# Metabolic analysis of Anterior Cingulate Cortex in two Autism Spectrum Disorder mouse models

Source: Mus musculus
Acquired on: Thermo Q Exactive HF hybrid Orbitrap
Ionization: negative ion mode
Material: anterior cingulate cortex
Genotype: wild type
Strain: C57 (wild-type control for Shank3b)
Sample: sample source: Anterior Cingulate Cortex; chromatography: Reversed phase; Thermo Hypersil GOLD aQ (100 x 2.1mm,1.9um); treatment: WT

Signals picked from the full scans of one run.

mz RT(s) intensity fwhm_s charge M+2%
115.925 557 2.2e5 6 - -
115.900 557 2.0e5 3 - -
116.933 557 1.4e5 6 - -
235.988 557 1.2e5 6 - -
987.160 559 1.2e5 4 - -
116.952 559 1.5e5 5 - -
234.912 560 1.0e5 4 - -
173.119 560 9.4e4 6 - -
1182.599 561 9.6e4 4 2 -
144.046 562 4.2e5 6 1 -
115.943 562 2.3e5 3 - -
1182.850 562 1.4e5 4 2 -
115.916 562 1.1e5 4 - -
234.914 563 9.5e4 3 - -
236.043 564 1.5e5 7 - -
235.908 565 1.6e5 12 - -
159.103 565 1.4e5 7 - -
160.939 566 1.8e5 5 - -
1232.627 566 1.3e5 4 2 -
237.978 567 1.1e5 31 - -
115.923 567 2.0e5 3 - -
116.907 568 1.1e5 3 - -
235.988 568 1.2e5 6 - -
236.040 568 1.7e5 3 - -
115.900 571 1.9e5 1 - -
236.038 571 1.6e5 4 1 -
116.952 571 1.5e5 1 - -
235.987 572 1.0e5 6 - -
235.040 574 1.6e5 7 - -
851.370 574 1.3e5 2 - -
820.023 574 1.0e5 4 - -
851.448 574 1.4e5 2 - -
115.898 574 2.2e5 4 - -
116.906 574 1.5e5 6 - -
922.735 574 1.3e5 2 - -
885.425 574 1.3e5 2 - -
851.484 574 1.2e5 2 - -
851.524 575 1.0e5 3 - -
922.816 575 9.5e4 2 - -
922.610 575 2.3e5 2 - -
819.948 575 1.9e5 2 - -
116.952 575 1.6e5 2 - -
922.652 575 1.2e5 8 - -
922.527 575 1.1e5 2 - -
1006.573 575 1.0e5 3 - -
922.443 575 2.0e5 2 - -
115.916 575 1.1e5 6 - -
885.668 576 2.5e5 3 - -
819.835 576 1.3e5 2 - -
922.694 576 1.1e5 4 - -
115.943 576 2.4e5 11 - -
116.951 576 1.6e5 3 - -
790.594 576 1.3e5 3 - -
885.626 576 9.4e4 6 - -
115.916 577 1.1e5 6 - -
851.407 577 1.2e5 1 - -
962.767 577 1.2e5 2 - -
962.594 577 1.1e5 5 - -
115.924 577 2.2e5 5 - -
851.563 577 1.5e5 5 - -
819.911 577 1.4e5 2 - -
851.601 577 2.0e5 2 - -
885.865 577 1.1e5 3 - -
115.899 578 2.5e5 3 - -
116.907 578 1.7e5 3 - -
790.556 578 1.2e5 3 - -
885.744 578 1.1e5 2 - -
225.008 578 2.2e5 5 - -
116.933 578 1.2e5 9 - -
763.227 579 1.5e5 3 - -
235.987 579 1.1e5 5 - -
922.444 579 9.4e4 3 - -
819.985 580 1.7e5 4 - -
460.177 580 1.1e5 5 - -
820.024 580 1.1e5 2 - -
885.543 580 1.7e5 2 - -
115.916 581 1.1e5 4 - -
819.946 581 1.5e5 2 - -
432.182 581 3.1e5 4 1 -
115.944 581 2.3e5 5 - -
115.925 581 1.6e5 9 - -
116.952 581 1.6e5 5 - -
235.040 581 1.5e5 2 - -
116.933 581 1.1e5 6 - -
962.722 582 9.8e4 2 - -
171.103 582 5.9e5 537 1 -
115.898 582 2.4e5 4 - -
116.906 582 1.5e5 4 - -
235.909 583 1.5e5 12 - -
234.912 583 9.3e4 2 - -
112.052 584 5.1e5 295 - -
116.933 584 1.7e5 8 - -
235.040 584 1.6e5 3 - -
115.916 584 1.2e5 6 - -
234.910 585 9.4e4 2 - -
235.988 585 1.1e5 5 - -
187.134 586 2.2e5 4 1 -
236.039 587 1.6e5 3 - -
116.951 587 1.5e5 4 - -
229.145 587 2.6e5 5 - -
